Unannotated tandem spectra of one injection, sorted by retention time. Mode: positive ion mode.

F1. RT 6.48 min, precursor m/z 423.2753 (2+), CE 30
mass/charge	height
539.920	9.6
221.139	12.2
177.864	9.2
177.113	22.8
133.086	77.6
102.068	12.7
91.595	17.9
90.977	20.3
89.060	100.0
73.029	10.6

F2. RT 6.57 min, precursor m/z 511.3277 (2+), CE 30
mass/charge	height
975.983	8.2
177.112	25.8
149.117	12.8
133.086	79.6
102.068	12.5
91.592	16.4
89.061	100.0
87.045	17.9
80.056	8.2
73.029	11.1

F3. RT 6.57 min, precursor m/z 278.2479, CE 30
mass/charge	height
222.961	2.8
213.941	3.2
209.081	12.0
191.070	8.6
172.953	3.3
167.035	3.8
149.024	100.0
95.086	4.2
81.071	3.1
57.071	7.8

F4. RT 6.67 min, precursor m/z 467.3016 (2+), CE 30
mass/charge	height
177.112	28.7
149.118	11.2
133.086	84.7
107.071	8.0
102.068	12.7
91.593	9.6
89.061	100.0
87.045	15.2
80.055	9.2
73.029	9.4

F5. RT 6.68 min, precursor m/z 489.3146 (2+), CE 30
mass/charge	height
177.113	25.2
149.118	11.4
133.086	68.0
124.081	10.8
107.071	6.7
102.068	7.7
89.061	100.0
87.045	14.0
80.055	7.3
73.029	9.7

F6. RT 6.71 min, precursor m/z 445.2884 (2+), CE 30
mass/charge	height
177.112	21.4
155.099	8.6
149.117	7.0
133.086	79.6
102.068	7.4
91.593	9.1
89.060	100.0
87.045	12.5
80.055	9.4
73.029	12.6

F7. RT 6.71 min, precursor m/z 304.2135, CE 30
mass/charge	height
199.169	6.3
112.121	7.7
111.117	100.0
89.061	1.1
83.086	1.0
71.050	2.0
70.074	1.3
69.071	28.6
55.055	1.1

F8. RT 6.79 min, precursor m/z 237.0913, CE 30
mass/charge	height
237.092	17.7
195.045	26.8
177.034	24.1
167.050	38.8
152.998	85.2
134.987	40.6
125.003	100.0
111.024	13.5
106.993	56.8
97.008	41.0

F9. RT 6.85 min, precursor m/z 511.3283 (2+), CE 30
mass/charge	height
221.140	11.5
177.113	25.4
149.117	10.3
133.086	75.6
124.081	8.8
102.068	10.4
91.596	12.1
91.590	11.7
89.060	100.0
73.029	9.0

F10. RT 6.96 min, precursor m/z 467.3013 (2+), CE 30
mass/charge	height
221.138	7.2
177.113	34.9
149.118	8.8
133.086	80.5
102.068	13.6
91.593	10.9
89.061	100.0
87.045	16.7
80.055	9.5
73.029	14.0

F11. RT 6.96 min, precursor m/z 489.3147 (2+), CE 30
mass/charge	height
177.113	25.9
149.117	11.4
133.086	85.4
107.071	8.9
102.068	9.3
91.592	8.6
89.061	100.0
87.045	17.0
80.055	9.8
73.029	10.3

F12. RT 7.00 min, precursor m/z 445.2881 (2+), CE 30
mass/charge	height
221.139	11.8
177.112	39.9
149.118	14.7
133.086	86.9
124.081	10.1
102.068	16.2
91.593	10.9
89.061	100.0
87.045	11.7
80.055	11.0

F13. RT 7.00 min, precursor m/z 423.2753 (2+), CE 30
mass/charge	height
619.244	10.8
566.648	12.5
177.113	25.5
133.086	76.8
102.068	16.0
91.592	37.1
90.977	12.2
89.060	100.0
87.045	11.2
73.029	11.1

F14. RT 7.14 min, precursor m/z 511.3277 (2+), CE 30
mass/charge	height
594.374	7.0
283.179	7.0
177.113	24.5
149.118	10.6
133.086	65.1
102.068	10.6
91.594	17.4
89.060	100.0
87.045	16.3
80.055	9.6

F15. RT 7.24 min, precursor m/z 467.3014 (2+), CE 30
mass/charge	height
177.113	29.0
155.100	9.6
149.118	8.4
133.086	79.2
124.081	11.3
102.068	9.6
89.061	100.0
87.045	14.1
80.055	9.0
73.029	10.6

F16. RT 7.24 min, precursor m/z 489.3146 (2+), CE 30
mass/charge	height
177.112	32.6
155.099	8.0
149.118	9.5
133.086	73.2
124.081	7.7
102.068	11.1
91.593	9.2
89.061	100.0
87.045	16.3
73.029	9.9

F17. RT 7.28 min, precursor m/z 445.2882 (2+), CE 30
mass/charge	height
221.139	9.4
177.113	29.0
133.086	83.8
124.081	10.9
102.068	11.7
91.591	10.8
89.061	100.0
87.045	10.5
80.055	12.3
73.029	11.4

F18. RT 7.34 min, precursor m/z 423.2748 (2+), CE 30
mass/charge	height
842.169	11.2
475.608	10.7
177.113	29.7
149.118	12.8
133.086	100.0
102.068	10.8
91.592	33.2
90.977	14.3
89.061	99.9
87.045	13.2

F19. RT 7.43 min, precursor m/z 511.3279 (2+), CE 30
mass/charge	height
398.440	10.6
177.113	33.5
149.118	16.5
133.086	96.7
107.071	14.9
102.068	13.9
91.592	22.8
89.061	100.0
87.045	13.7
73.029	16.6

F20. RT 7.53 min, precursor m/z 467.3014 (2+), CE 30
mass/charge	height
177.113	27.4
155.099	8.8
149.117	12.2
133.086	83.1
124.081	11.5
102.068	11.3
91.592	11.0
89.061	100.0
87.045	11.4
80.055	8.5

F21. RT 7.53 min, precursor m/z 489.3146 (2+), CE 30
mass/charge	height
221.139	8.0
177.112	27.6
155.099	8.3
149.117	8.3
133.086	95.0
102.068	10.4
89.061	100.0
87.045	13.2
80.055	12.2
73.029	6.7

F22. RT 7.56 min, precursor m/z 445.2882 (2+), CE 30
mass/charge	height
177.113	28.0
149.118	14.4
133.086	78.5
124.081	8.9
102.068	16.1
91.595	9.0
89.061	100.0
87.045	11.6
80.055	12.5
73.029	9.9

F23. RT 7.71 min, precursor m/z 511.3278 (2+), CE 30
mass/charge	height
221.139	8.6
177.113	28.0
149.118	10.4
133.086	85.5
124.081	8.0
102.068	13.3
91.592	17.6
89.061	100.0
87.045	18.6
73.029	11.7

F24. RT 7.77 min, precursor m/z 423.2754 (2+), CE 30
mass/charge	height
432.241	14.5
259.284	12.2
177.112	31.5
149.118	12.5
133.086	63.9
114.840	10.0
91.591	13.8
89.061	100.0
80.055	12.9
73.029	11.7

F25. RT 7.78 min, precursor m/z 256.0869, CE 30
mass/charge	height
216.066	29.1
206.024	27.9
186.993	35.6
174.021	67.1
163.976	47.3
156.011	29.8
146.962	60.3
131.974	29.1
130.979	32.7
128.951	100.0

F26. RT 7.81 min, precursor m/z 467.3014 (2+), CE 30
mass/charge	height
221.139	7.6
177.112	30.5
149.118	10.5
133.086	90.5
124.081	10.6
102.068	9.4
89.060	100.0
87.045	12.2
80.055	11.7
73.029	13.1

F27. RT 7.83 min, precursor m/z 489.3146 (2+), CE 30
mass/charge	height
221.138	8.7
177.112	26.6
155.100	8.3
149.118	15.3
133.086	86.8
102.068	15.1
89.061	100.0
87.045	18.1
80.055	9.1
73.029	10.1

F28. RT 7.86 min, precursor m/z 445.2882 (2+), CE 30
mass/charge	height
221.139	8.4
177.113	22.1
149.118	12.0
133.086	85.4
124.081	8.8
102.068	14.5
89.060	100.0
87.045	13.7
80.055	10.0
73.029	11.2

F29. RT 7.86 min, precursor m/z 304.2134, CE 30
mass/charge	height
199.170	7.0
112.121	7.5
111.117	100.0
89.061	1.0
71.050	2.0
70.074	1.3
69.071	28.5
55.055	1.1

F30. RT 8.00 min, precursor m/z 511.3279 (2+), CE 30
mass/charge	height
199.126	9.3
177.112	42.5
149.118	11.6
133.086	90.7
124.081	13.8
102.068	10.3
91.594	30.5
89.060	100.0
87.045	17.2
73.029	10.2

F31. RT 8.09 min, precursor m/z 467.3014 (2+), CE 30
mass/charge	height
221.139	8.7
177.112	29.5
149.118	9.7
133.086	87.7
124.081	7.7
102.068	9.3
89.060	100.0
87.045	16.3
80.055	8.7
73.029	8.2

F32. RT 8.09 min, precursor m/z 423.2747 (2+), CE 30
mass/charge	height
177.113	32.9
133.086	94.5
102.068	17.2
91.597	17.3
91.591	31.7
90.977	19.2
89.061	100.0
87.045	14.5
80.055	14.9
73.029	15.3

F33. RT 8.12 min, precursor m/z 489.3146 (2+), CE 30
mass/charge	height
199.126	9.2
177.112	31.5
133.086	92.7
124.081	11.0
102.068	13.2
91.591	9.2
89.061	100.0
87.045	18.4
80.055	13.1
73.029	11.6

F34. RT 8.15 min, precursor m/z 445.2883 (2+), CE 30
mass/charge	height
177.113	26.7
149.118	10.3
134.090	8.7
133.086	76.8
124.081	8.7
102.068	10.0
89.061	100.0
87.081	7.5
87.045	17.4
73.029	12.0

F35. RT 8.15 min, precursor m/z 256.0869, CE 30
mass/charge	height
186.993	21.5
174.021	69.6
163.976	31.0
163.075	20.5
156.010	28.8
148.990	22.7
146.961	39.2
131.974	21.6
130.979	31.7
128.951	100.0

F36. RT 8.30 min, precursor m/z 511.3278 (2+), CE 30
mass/charge	height
221.140	7.0
199.126	6.8
177.112	32.2
133.086	77.4
124.081	13.9
91.594	27.1
89.061	100.0
87.045	13.4
80.055	11.2
73.029	8.2

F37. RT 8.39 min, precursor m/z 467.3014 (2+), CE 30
mass/charge	height
221.139	9.0
184.073	8.9
177.112	26.0
149.118	8.8
133.086	78.8
124.081	11.1
102.068	11.0
89.061	100.0
87.045	10.3
73.029	10.3

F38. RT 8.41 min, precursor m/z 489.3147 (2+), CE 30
mass/charge	height
177.112	35.3
155.100	10.7
149.118	12.0
134.089	8.9
133.086	85.8
124.081	10.1
102.068	7.8
89.061	100.0
87.045	16.4
73.029	11.4

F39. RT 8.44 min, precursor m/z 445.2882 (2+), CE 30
mass/charge	height
177.112	26.5
155.099	8.3
149.117	10.5
133.086	80.2
107.071	8.5
102.068	10.4
89.061	100.0
87.044	12.0
80.055	13.1
73.029	9.2

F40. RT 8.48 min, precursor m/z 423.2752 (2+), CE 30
mass/charge	height
455.404	13.8
306.222	13.3
177.113	32.2
133.086	100.0
124.081	20.3
102.068	22.6
91.596	24.9
89.061	92.2
80.055	22.4
73.029	16.2

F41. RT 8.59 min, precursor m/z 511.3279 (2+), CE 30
mass/charge	height
402.728	7.0
199.125	6.9
177.112	38.6
133.086	99.8
102.068	11.5
91.596	14.0
91.590	15.1
89.061	100.0
87.045	10.5
73.029	11.1

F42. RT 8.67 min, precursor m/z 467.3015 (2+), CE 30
mass/charge	height
221.139	8.7
177.112	30.3
149.118	11.5
133.086	89.6
102.068	8.6
91.591	7.9
89.061	100.0
87.045	15.1
80.055	14.6
73.029	11.8

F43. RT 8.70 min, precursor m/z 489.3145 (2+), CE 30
mass/charge	height
177.112	23.3
149.118	8.8
146.094	10.7
133.086	85.1
124.081	9.8
91.593	8.5
89.060	100.0
87.045	15.6
80.055	10.2
73.029	10.7

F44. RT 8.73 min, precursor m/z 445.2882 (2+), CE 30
mass/charge	height
177.112	30.3
149.118	9.3
133.086	86.4
124.081	8.0
102.068	10.7
91.595	8.5
89.060	100.0
87.045	13.1
80.055	11.8
73.029	13.8

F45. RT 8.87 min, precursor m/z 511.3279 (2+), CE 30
mass/charge	height
177.113	27.4
155.100	8.6
149.118	7.7
133.086	83.3
107.071	9.9
102.068	11.7
91.592	24.6
89.061	100.0
87.045	14.9
80.055	7.6

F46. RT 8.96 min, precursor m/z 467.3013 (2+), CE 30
mass/charge	height
177.113	39.5
155.099	8.3
149.117	16.8
134.089	9.3
133.086	89.2
107.071	8.7
102.068	9.1
89.061	100.0
87.045	14.4
73.029	14.1

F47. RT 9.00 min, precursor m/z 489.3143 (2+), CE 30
mass/charge	height
177.113	30.9
149.118	12.6
133.086	83.4
124.081	10.1
107.071	7.3
91.592	7.8
89.061	100.0
87.045	15.4
80.055	11.2
73.029	9.8

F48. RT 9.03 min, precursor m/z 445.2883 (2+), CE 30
mass/charge	height
359.028	5.5
221.138	6.3
177.113	28.0
149.117	12.2
133.086	74.2
102.068	9.7
89.060	100.0
87.045	11.6
80.055	6.3
73.029	8.5

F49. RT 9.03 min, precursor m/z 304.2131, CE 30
mass/charge	height
199.170	6.9
112.121	8.2
111.117	100.0
89.061	1.3
83.086	1.0
71.050	1.9
70.074	1.3
69.071	30.1
55.055	1.1

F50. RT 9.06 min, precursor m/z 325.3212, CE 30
mass/charge	height
325.321	100.0
306.982	1.6
302.905	1.6
284.894	1.3
264.937	1.5
222.962	3.2
194.818	1.0
97.029	2.1

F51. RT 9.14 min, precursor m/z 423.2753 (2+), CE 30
mass/charge	height
575.596	11.3
395.918	12.2
307.306	11.6
177.113	14.5
133.086	73.6
124.081	11.3
109.109	11.1
91.593	38.0
90.978	15.5
89.060	100.0

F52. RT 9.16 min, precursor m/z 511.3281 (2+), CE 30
mass/charge	height
799.491	11.7
221.138	10.7
177.112	30.2
149.117	17.1
133.086	90.5
102.068	13.4
91.593	34.8
89.061	100.0
87.045	24.1
80.055	21.0

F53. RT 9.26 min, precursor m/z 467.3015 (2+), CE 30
mass/charge	height
177.112	29.0
155.099	8.2
149.117	14.7
133.086	73.9
124.081	10.3
102.068	9.7
91.593	9.6
89.061	100.0
87.045	12.8
80.055	8.2

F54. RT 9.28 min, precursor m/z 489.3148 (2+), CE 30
mass/charge	height
221.139	9.1
177.113	30.6
155.099	10.2
149.118	10.6
133.086	76.4
102.068	17.3
91.594	9.7
89.060	100.0
87.045	20.8
80.055	9.3

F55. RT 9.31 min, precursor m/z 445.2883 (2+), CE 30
mass/charge	height
221.139	9.6
177.113	24.4
155.099	10.4
133.086	83.9
124.081	10.1
102.068	12.3
91.594	9.6
89.060	100.0
80.055	10.3
73.029	10.4

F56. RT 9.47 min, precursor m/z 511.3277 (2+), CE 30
mass/charge	height
177.113	26.2
149.118	14.5
133.086	75.2
124.081	13.5
102.068	13.1
91.592	10.2
89.060	100.0
87.045	20.0
80.055	10.7
73.029	11.0

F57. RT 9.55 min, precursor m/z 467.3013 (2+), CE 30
mass/charge	height
221.139	8.4
177.112	26.5
155.098	10.7
149.117	12.0
133.086	82.3
124.081	9.0
102.068	13.3
89.061	100.0
87.045	15.0
80.055	10.3

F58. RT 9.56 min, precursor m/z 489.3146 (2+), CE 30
mass/charge	height
177.112	23.4
155.100	7.4
149.118	11.8
133.086	73.5
124.081	6.8
102.068	13.7
89.061	100.0
87.045	13.8
80.055	10.0
73.029	10.2

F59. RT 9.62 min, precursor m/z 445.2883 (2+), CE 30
mass/charge	height
177.113	29.1
149.118	10.8
133.086	76.7
131.070	7.5
102.068	13.5
91.593	11.0
89.061	100.0
87.045	13.1
80.055	11.8
73.029	12.0

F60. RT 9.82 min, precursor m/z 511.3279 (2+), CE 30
mass/charge	height
641.331	8.1
279.697	7.9
177.113	34.9
149.117	14.5
146.093	8.3
133.086	83.5
102.068	12.9
91.595	19.9
89.061	100.0
87.045	11.9

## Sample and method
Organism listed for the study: Reticulitermes speratus
Mass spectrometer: Q Exactive
Run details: organism: Reticulitermes speratus; tissue: Worker midgut content; isolate: WMC_MT548
